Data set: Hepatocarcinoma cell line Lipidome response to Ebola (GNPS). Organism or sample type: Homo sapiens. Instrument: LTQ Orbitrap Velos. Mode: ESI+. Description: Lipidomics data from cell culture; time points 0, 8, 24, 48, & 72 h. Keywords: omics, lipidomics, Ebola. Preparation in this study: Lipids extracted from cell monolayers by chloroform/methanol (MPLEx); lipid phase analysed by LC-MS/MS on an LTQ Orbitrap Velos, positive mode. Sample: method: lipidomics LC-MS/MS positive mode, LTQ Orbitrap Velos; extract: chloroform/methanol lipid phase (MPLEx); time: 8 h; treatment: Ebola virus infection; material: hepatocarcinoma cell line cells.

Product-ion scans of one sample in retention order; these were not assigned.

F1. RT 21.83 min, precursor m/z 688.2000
strong (>30%): 149.045 221.085 223.081 225.044 342.018 343.016 344.016 345.014 357.068 359.032 360.029 361.027 362.027 363.024

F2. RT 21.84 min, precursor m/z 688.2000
strong (>30%): 430.231 431.174 432.104 433.048
medium (5-30%): 341.075 342.064 343.048 344.063 355.112 356.130 357.111 358.145 359.111 429.218

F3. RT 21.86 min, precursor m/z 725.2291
strong (>30%): 681.498 682.450
medium (5-30%): 365.431 386.193 441.102 535.360 601.643 609.394 626.606 627.617 665.679 666.931 707.629 708.696

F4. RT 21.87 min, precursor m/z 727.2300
strong (>30%): 364.329 437.465 597.522 669.635 683.801 708.710 709.657
medium (5-30%): 297.313 365.367 393.417 457.338 639.572 667.683 691.784

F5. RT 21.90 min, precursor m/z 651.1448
strong (>30%): 355.078 429.139 489.064 521.451 591.562 632.593 633.501
medium (5-30%): 407.064 535.344 563.402 593.259 594.471 595.465 615.518

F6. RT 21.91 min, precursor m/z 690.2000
strong (>30%): 149.045 151.042 223.081 227.040 343.016 344.016 345.013 357.068 358.067 359.065 361.027 362.026 363.024 433.086

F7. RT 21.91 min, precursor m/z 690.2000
strong (>30%): 431.089 432.099 433.093 434.099 435.079
medium (5-30%): 343.034 344.015 345.034 357.087 358.063 359.091 360.034 361.098
weak (<5%): 430.099

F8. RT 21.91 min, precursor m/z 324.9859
strong (>30%): 265.172 307.246
medium (5-30%): 109.122 121.121 123.134 149.117 151.156 193.212 209.145 251.279 267.174 279.251 289.284 306.270

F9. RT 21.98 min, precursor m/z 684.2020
strong (>30%): 149.045 221.085 225.043 341.018 355.071 359.029 429.089
medium (5-30%): 223.064 239.095 281.052 285.010 299.062 400.985 475.004

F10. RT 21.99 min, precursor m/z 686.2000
strong (>30%): 149.045 221.085 225.043 285.010 341.018 342.019 343.016 355.070 356.071 357.068 359.029 360.029 361.026 431.087

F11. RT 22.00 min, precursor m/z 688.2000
strong (>30%): 149.045 221.085 223.081 342.018 343.016 344.017 345.015 357.068 361.027 362.027 363.024
medium (5-30%): 225.044 227.040 359.033

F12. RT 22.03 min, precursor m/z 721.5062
strong (>30%): 184.073
medium (5-30%): 157.964 173.091 185.078 204.858 245.891 342.140 345.221 479.261 494.417 506.366 553.004 558.990 670.603

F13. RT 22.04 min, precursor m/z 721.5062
strong (>30%): 184.043 580.571 591.284 661.546 663.483 703.624
medium (5-30%): 465.320 479.364 506.440 573.600 575.551 633.508 694.806 704.592

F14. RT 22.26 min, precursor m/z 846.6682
strong (>30%): 661.702 705.722 788.769
medium (5-30%): 504.475 575.681 787.729 808.663 810.614 811.749 828.857 829.885
weak (<5%): 549.632 704.712 786.593

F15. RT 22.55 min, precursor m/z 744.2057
strong (>30%): 149.045 221.085 281.051 299.062 341.018 355.071 359.029 415.037
medium (5-30%): 147.066 225.043 239.095 285.010 344.977 429.089

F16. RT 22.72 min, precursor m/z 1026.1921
strong (>30%): 149.045 221.084 534.970 594.937 728.923
medium (5-30%): 225.043 239.095 281.050 299.061 400.985 460.951 654.905 668.954 742.976

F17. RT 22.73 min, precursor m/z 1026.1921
strong (>30%): 905.082 993.104
medium (5-30%): 1009.105
weak (<5%): 817.043 831.118 919.284 993.836

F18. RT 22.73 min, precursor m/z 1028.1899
strong (>30%): 149.045 221.084 596.934 730.923
medium (5-30%): 239.095 400.983 534.969 536.970 594.936 595.934 656.904 728.921 729.928 744.978

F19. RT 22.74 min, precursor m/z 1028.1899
strong (>30%): 907.120 994.597 995.208
medium (5-30%): 906.292 1010.581 1011.234
weak (<5%): 745.064 818.904 833.063 905.111 921.232

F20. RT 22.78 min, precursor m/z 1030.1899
strong (>30%): 909.220 997.302
medium (5-30%): 908.325 996.640 1013.252
weak (<5%): 821.181 834.286 835.159 907.194 923.241 1011.888

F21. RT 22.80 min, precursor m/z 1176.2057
strong (>30%): 1040.027 1128.028 1142.141
medium (5-30%): 952.148 966.210 1054.172 1091.778 1140.859 1144.125 1158.969 1160.038
weak (<5%): 832.154 916.812 1070.094

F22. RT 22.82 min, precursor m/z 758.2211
strong (>30%): 149.045 221.085 225.044 281.052 299.063 341.019 355.071 359.030 415.038
medium (5-30%): 239.096 282.052 300.063 344.978 416.038

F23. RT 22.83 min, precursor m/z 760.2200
strong (>30%): 149.045 221.085 281.052 283.049 299.062 301.060 341.018 343.016 355.071 357.069 359.029 361.027 415.038 417.036

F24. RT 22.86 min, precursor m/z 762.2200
strong (>30%): 149.045 151.042 184.074 221.085 281.051 282.051 283.048 299.062 300.062 301.059 343.016 357.068 361.026 417.034

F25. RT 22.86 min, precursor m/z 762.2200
strong (>30%): 281.054 282.032 283.035 431.095 432.087 433.090 505.115 506.150 507.098
medium (5-30%): 284.023 285.095 301.019 430.096 504.127

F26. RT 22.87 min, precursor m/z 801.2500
strong (>30%): 184.056
medium (5-30%): 185.068 782.713 783.877
weak (<5%): 186.112 659.794 669.397 677.812 741.907

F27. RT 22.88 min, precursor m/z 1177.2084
strong (>30%): 1042.053 1130.101 1144.382
medium (5-30%): 954.197 967.108 968.168 982.218 1040.251 1056.302 1072.129 1143.536 1146.332 1162.240
weak (<5%): 654.509

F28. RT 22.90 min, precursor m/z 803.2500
strong (>30%): 184.055
medium (5-30%): 679.678 743.639 759.668 785.807
weak (<5%): 185.138 343.254 541.361 547.552 661.673 678.763 685.604 760.624 784.968

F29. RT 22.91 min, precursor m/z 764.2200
strong (>30%): 281.028 282.073 283.057 284.032 285.010 431.096 432.099 433.097 505.171 506.144 507.126 508.094 509.094
medium (5-30%): 301.037

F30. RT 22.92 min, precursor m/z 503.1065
strong (>30%): 149.045 281.051 299.062 344.977 415.037
medium (5-30%): 147.066 167.056 221.084 239.095 326.966 341.018 359.029
weak (<5%): 225.044 324.987

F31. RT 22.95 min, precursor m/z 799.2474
strong (>30%): 184.125
medium (5-30%): 657.718 658.774 739.852 781.810
weak (<5%): 739.108 782.686

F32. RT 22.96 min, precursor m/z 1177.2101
strong (>30%): 1041.267 1129.310 1143.136
medium (5-30%): 754.611 953.128 967.246 1040.387 1054.477 1055.228 1071.385 1117.720 1145.088 1161.183
weak (<5%): 907.137

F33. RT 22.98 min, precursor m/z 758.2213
strong (>30%): 149.045 221.085 225.043 281.051 299.062 341.018 355.071 359.029 415.037
medium (5-30%): 147.066 239.095 285.010 344.977 429.089

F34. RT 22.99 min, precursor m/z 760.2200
strong (>30%): 149.045 221.084 225.043 281.051 283.049 299.062 301.059 341.018 343.017 355.070 359.029 361.027 415.038 417.036

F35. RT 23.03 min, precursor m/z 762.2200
strong (>30%): 149.045 184.074 638.584
medium (5-30%): 221.085 225.043 281.052 282.052 283.048 299.062 300.063 301.059 343.015 361.027 417.035

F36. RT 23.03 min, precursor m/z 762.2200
strong (>30%): 184.054 283.041 431.207 505.189 506.188 507.190 638.762
medium (5-30%): 281.057 282.051 284.039 299.098 357.193 432.163 433.113

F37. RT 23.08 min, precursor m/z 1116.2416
strong (>30%): 994.018 1010.079 1068.137 1100.049
medium (5-30%): 612.665 630.716 892.075 906.110 980.220 994.747 1008.955 1081.645 1082.313 1084.111

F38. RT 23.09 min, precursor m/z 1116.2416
strong (>30%): 905.228 993.217 1009.292 1067.274 1099.002
medium (5-30%): 891.148 954.546 979.190 992.349 1027.938 1028.797 1057.597 1081.208 1083.353

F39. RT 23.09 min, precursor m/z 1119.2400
strong (>30%): 996.210 1012.284 1070.328 1084.137
medium (5-30%): 908.153 982.125 994.222 995.233 1011.452 1069.496 1086.316 1101.073 1101.814 1102.463

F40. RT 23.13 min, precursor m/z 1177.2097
strong (>30%): 800.505 840.782 915.877 962.846 1054.341 1060.283 1071.254 1090.854 1118.539 1129.402 1142.729 1143.469 1159.873 1161.271

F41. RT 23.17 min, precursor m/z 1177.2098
strong (>30%): 541.426 826.672 902.461 1039.945 1040.832 1070.453 1094.488 1113.887 1114.701 1128.335 1142.145 1143.204 1159.207 1160.349

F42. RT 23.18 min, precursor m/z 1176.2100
strong (>30%): 777.714 1014.897 1088.141 1088.873 1116.135 1116.912 1141.895 1158.130 1166.930
medium (5-30%): 685.649 837.864 1090.135 1132.825 1159.057

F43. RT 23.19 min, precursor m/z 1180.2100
strong (>30%): 968.893 1032.032 1119.875 1120.847 1162.058 1163.406
medium (5-30%): 477.766 908.364 960.435 1091.973 1097.814 1118.072 1135.667 1136.995

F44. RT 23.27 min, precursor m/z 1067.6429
strong (>30%): 843.394 899.456 955.521
medium (5-30%): 192.878 787.328 1011.579 1058.588
weak (<5%): 202.788 391.117 410.325 479.400

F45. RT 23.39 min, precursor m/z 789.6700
strong (>30%): 184.061
medium (5-30%): 185.030 770.706 771.731
weak (<5%): 186.004 732.336

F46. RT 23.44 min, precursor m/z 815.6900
strong (>30%): 184.058
medium (5-30%): 185.038 186.042 797.792 815.679
weak (<5%): 755.739 785.439 796.999 798.776 807.051

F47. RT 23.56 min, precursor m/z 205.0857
strong (>30%): 149.101
medium (5-30%): 145.117 159.188 163.966 177.142 187.143
weak (<5%): 121.034 123.023 136.953 147.115 161.133 188.797

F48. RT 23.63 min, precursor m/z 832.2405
strong (>30%): 221.085 281.051 299.062 355.070
medium (5-30%): 149.045 225.043 239.095 266.999 285.010 341.018 344.977 359.029 400.985 415.037

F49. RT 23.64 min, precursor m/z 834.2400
strong (>30%): 149.045 221.085 281.051 285.010 299.062 355.070 356.071 357.068
medium (5-30%): 225.043 239.095 282.052 341.018 359.029 417.035

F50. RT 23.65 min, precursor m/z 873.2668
strong (>30%): 689.662 731.783 732.777 813.807 814.847 829.810 830.793 855.090
medium (5-30%): 335.371 497.448 685.554 690.779 812.824 855.932

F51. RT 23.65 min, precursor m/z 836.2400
strong (>30%): 149.045 221.085 281.051 283.049 355.071 356.071 357.068 358.069 652.602 776.594
medium (5-30%): 223.081 299.062 301.059 359.064

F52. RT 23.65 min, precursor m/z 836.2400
strong (>30%): 355.098 356.130 357.092 358.081 776.742
medium (5-30%): 281.070 282.080 283.052 359.091 431.140 505.169 507.169 777.758 819.179

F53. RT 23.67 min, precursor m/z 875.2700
strong (>30%): 269.265 457.419 467.404 555.397 575.617 668.645 691.651 692.800 751.635 761.640 815.895 816.682 839.640 858.752

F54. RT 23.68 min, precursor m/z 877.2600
strong (>30%): 577.557 694.753 735.693 736.724 817.730 818.713 835.547 837.982 839.076 840.585 859.856
medium (5-30%): 546.971 789.025 816.588

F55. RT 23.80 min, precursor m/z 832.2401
strong (>30%): 149.045 221.085 281.051 299.062 355.070
medium (5-30%): 184.074 225.043 239.095 285.010 341.018 344.977 359.029 400.985 415.037

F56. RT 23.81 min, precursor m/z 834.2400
strong (>30%): 149.045 184.073 221.085 225.043 281.051 285.010 299.062 355.070 356.071 357.068
medium (5-30%): 239.096 341.017 359.028 415.037

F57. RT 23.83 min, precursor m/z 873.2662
strong (>30%): 812.852 813.718 814.798 854.672 855.646
medium (5-30%): 483.371 687.509 690.659 731.675 743.534 796.701 815.633 829.732 856.702

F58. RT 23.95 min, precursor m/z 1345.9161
strong (>30%): 547.530 823.931 1260.923 1286.328 1287.692 1328.260
medium (5-30%): 798.753 805.444 824.797 825.959 1230.236 1285.705 1304.103 1309.798

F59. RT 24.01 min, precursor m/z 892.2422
strong (>30%): 149.045 221.085 225.043 281.052 285.010 299.062 341.018 355.071 359.029
medium (5-30%): 239.095 267.000 400.985 415.037 429.089

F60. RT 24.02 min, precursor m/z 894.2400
strong (>30%): 149.045 184.074 221.085 225.043 281.052 285.010 299.062 341.018 343.016 355.071 356.071 357.068 359.029 361.027

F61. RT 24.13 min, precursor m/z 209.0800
strong (>30%): 149.043 167.009 191.109
weak (<5%): 151.114 153.174 163.144 191.843

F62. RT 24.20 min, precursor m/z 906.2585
strong (>30%): 149.045 221.085 225.044 281.052 285.010 299.062 341.019 355.071 359.029 429.089
medium (5-30%): 239.096 267.000 400.986 415.038

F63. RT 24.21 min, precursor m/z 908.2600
strong (>30%): 149.045 221.085 225.043 239.095 281.051 285.010 299.062 341.018 342.018 343.016 355.070 356.071 357.068 359.029

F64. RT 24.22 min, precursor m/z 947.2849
strong (>30%): 575.539 662.632 703.471 717.525 815.623 826.747 861.738 864.771 887.188 888.442 889.388 902.697 929.014 929.793

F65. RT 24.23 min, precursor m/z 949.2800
strong (>30%): 863.832 864.932 931.932
medium (5-30%): 429.022 530.490 602.605 635.549 757.633 854.284 866.851 888.028 888.944 890.774 930.764

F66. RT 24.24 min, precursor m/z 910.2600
strong (>30%): 149.045 221.085 223.081 225.043 281.051 283.049 299.063 341.018 343.015 355.070 356.071 357.068 359.031 361.027

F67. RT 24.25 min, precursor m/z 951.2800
strong (>30%): 865.876 866.971 892.250 932.924
medium (5-30%): 625.417 820.779 837.768 853.924 860.680 892.853 893.977 911.528 914.895 933.851

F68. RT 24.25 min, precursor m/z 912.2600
strong (>30%): 149.045 151.041 221.084 223.081 225.043 283.048 343.016 344.017 345.014 357.068 358.068 359.064 360.030 361.027

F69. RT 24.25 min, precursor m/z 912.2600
strong (>30%): 357.066 358.087 359.064 430.091 431.118 432.102 433.079 434.068
medium (5-30%): 343.022 345.015 355.149 356.110 429.154 435.080

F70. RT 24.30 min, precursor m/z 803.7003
strong (>30%): 184.047
medium (5-30%): 785.799
weak (<5%): 185.037 413.370 547.460 574.486 743.642 784.859

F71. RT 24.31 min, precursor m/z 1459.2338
strong (>30%): 842.593 868.512 869.612 871.533 886.794 1235.289 1263.320 1322.392 1323.146 1337.488 1372.257 1411.388 1427.596 1442.299

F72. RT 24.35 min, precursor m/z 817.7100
strong (>30%): 184.034
medium (5-30%): 185.041 186.053 799.747
weak (<5%): 757.641 798.779

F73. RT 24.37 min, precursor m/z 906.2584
strong (>30%): 149.045 221.085 225.043 281.051 285.010 299.062 341.018 355.070 359.029 429.089
medium (5-30%): 239.095 266.999 400.985 415.037

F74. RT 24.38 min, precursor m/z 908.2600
strong (>30%): 149.045 221.085 225.044 239.095 281.052 285.009 299.062 341.018 343.016 355.070 356.071 357.068 359.029 361.026

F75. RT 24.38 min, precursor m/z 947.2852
strong (>30%): 837.903 865.639 887.980 889.907 910.978 911.855 928.966 929.898
medium (5-30%): 467.331 622.978 660.272 662.503 708.696 745.713

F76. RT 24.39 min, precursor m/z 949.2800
strong (>30%): 837.851 838.818 863.940 864.839 889.740 913.811 931.790
medium (5-30%): 549.428 769.899 888.923 890.870 897.774 930.942 932.696

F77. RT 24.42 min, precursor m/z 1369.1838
strong (>30%): 274.970 521.457
medium (5-30%): 256.958 547.472 549.488 575.504
weak (<5%): 95.085 170.938 211.205 293.886 389.681 842.196 1034.082 1138.936

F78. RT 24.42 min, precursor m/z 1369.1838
strong (>30%): 795.414 849.442 1249.096 1337.111
medium (5-30%): 521.509 547.457 549.505 575.483 821.516 823.438 1161.048 1248.177 1336.251 1352.991

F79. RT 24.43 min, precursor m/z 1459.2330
strong (>30%): 1234.111 1248.223 1322.096 1336.166 1410.043
medium (5-30%): 1160.118 1174.105 1232.965 1247.348 1262.256 1335.191 1352.245 1424.106 1426.071

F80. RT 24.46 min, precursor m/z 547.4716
strong (>30%): 237.232 547.464
medium (5-30%): 121.074 123.128 135.122 137.132 149.113 219.196 293.243 311.237 473.456
weak (<5%): 153.099 163.172 529.340

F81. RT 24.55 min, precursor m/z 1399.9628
strong (>30%): 548.522 576.615 822.570 823.652 824.629 825.606 850.568 851.562 852.562
medium (5-30%): 547.454 549.451 821.583 1188.180 1276.167

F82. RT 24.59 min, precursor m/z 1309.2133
strong (>30%): 1189.159 1277.064
medium (5-30%): 1101.126 1115.272 1188.365 1293.089
weak (<5%): 1013.054 1027.015 1100.295 1114.338 1187.191 1203.148 1278.044 1293.772

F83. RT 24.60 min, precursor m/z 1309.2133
strong (>30%): 1188.116 1276.090
medium (5-30%): 1100.078 1114.203 1187.193 1291.546 1292.189
weak (<5%): 1025.037 1026.085 1099.140 1113.249 1202.209 1274.761 1277.036

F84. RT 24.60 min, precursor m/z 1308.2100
strong (>30%): 1187.136 1275.170
medium (5-30%): 1025.178 1099.078 1113.208 1291.227
weak (<5%): 877.137 891.226 937.078 1011.063 1185.984 1201.174 1273.974 1290.351

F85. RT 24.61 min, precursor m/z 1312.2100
strong (>30%): 1191.219 1279.207
medium (5-30%): 1103.244 1117.246 1190.294 1277.980 1294.340 1295.359
weak (<5%): 1015.135 1029.249 1101.199 1116.340 1189.271 1205.355

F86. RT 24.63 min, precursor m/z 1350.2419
strong (>30%): 493.962 789.962 933.632 1001.485 1086.913 1129.869 1215.130 1247.059 1251.794 1263.014 1293.203 1300.129 1305.809 1332.878

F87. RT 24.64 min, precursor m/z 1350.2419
strong (>30%): 839.979 1261.618 1290.605 1306.516 1332.105
medium (5-30%): 823.467 831.614 848.773 1035.883 1125.966 1177.760 1188.427 1298.032 1303.872

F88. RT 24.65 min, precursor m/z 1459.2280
strong (>30%): 841.458 867.436 869.503 885.512 1205.889
medium (5-30%): 859.580 886.444 887.445 895.530 913.588 1177.693 1179.876 1323.230 1442.017

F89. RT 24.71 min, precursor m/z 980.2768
strong (>30%): 149.045 221.085 225.043 239.095 281.051 285.010 299.062 341.018 355.070 359.029 415.037
medium (5-30%): 344.977 400.985 429.088

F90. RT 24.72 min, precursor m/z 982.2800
strong (>30%): 149.045 221.084 225.043 239.095 281.051 299.062 341.018 342.018 343.017 355.070 356.071 357.068 359.029 415.037

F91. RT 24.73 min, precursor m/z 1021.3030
strong (>30%): 840.150 883.208 962.247 964.111 1004.084
medium (5-30%): 567.487 664.588 679.570 833.941 866.761 892.840 927.935 937.788 960.538
